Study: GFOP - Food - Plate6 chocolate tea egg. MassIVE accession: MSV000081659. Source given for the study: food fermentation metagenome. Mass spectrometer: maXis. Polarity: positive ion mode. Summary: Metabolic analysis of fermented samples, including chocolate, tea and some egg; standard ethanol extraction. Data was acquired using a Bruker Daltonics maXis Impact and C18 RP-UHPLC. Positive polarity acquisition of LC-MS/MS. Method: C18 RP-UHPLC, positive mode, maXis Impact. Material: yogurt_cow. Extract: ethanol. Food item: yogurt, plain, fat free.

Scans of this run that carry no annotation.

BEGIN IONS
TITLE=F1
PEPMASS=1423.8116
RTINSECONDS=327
300.199 31
326.179 42
583.340 100
584.341 39
638.369 72
707.398 31
718.362 72
719.370 28
968.554 27
1032.639 60
1033.644 36
1071.615 31
1300.700 70
1301.699 40
END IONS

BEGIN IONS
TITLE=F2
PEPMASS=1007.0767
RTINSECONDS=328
201.129 35
227.108 58
249.134 22
300.200 53
326.180 41
340.171 35
342.193 25
453.259 27
455.278 33
463.270 22
475.236 100
583.341 75
584.340 26
638.368 33
END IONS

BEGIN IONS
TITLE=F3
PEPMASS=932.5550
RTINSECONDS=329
136.079 100
169.138 55
183.155 35
197.134 50
231.176 92
292.138 49
441.322 59
615.887 40
667.862 55
668.369 41
688.366 38
801.460 41
914.540 66
915.548 41
END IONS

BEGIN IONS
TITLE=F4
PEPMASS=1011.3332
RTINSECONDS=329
136.081 34
201.130 58
226.124 36
227.108 87
300.197 84
326.180 58
340.170 59
342.187 38
453.258 50
455.272 45
475.235 100
583.338 90
584.343 53
638.371 50
END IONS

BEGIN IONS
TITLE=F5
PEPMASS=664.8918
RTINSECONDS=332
120.083 7
204.141 10
227.109 12
231.132 6
351.214 11
355.174 7
431.951 6
463.958 5
622.047 100
623.052 10
646.898 9
647.404 8
END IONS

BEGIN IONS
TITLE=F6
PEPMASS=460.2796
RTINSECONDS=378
99.045 3
107.088 12
111.047 3
119.088 100
120.092 14
129.055 6
133.072 4
135.083 57
136.087 6
147.069 5
281.146 5
415.224 5
416.222 4
END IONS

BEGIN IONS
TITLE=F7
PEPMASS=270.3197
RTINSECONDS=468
71.088 7
85.104 11
270.319 100
END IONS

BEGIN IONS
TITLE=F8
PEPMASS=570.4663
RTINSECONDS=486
89.061 40
131.073 5
133.087 100
134.090 7
177.114 35
221.139 10
265.167 7
283.179 8
327.205 11
328.211 4
371.233 53
372.238 11
373.235 3
570.468 5
END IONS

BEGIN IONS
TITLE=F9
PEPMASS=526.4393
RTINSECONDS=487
89.061 28
133.087 100
134.092 6
177.114 30
178.117 4
195.126 6
221.140 5
239.153 4
283.183 6
327.205 52
328.211 9
526.439 4
END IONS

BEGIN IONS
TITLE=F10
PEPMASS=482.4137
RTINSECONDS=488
89.061 48
133.087 100
134.089 10
177.112 22
195.129 14
239.150 15
283.179 67
365.107 21
END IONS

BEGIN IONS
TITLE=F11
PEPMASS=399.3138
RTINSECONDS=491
175.016 12
231.078 6
399.314 100
END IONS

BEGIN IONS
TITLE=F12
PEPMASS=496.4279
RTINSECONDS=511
89.062 42
133.086 100
177.115 28
239.153 13
283.178 83
284.188 16
END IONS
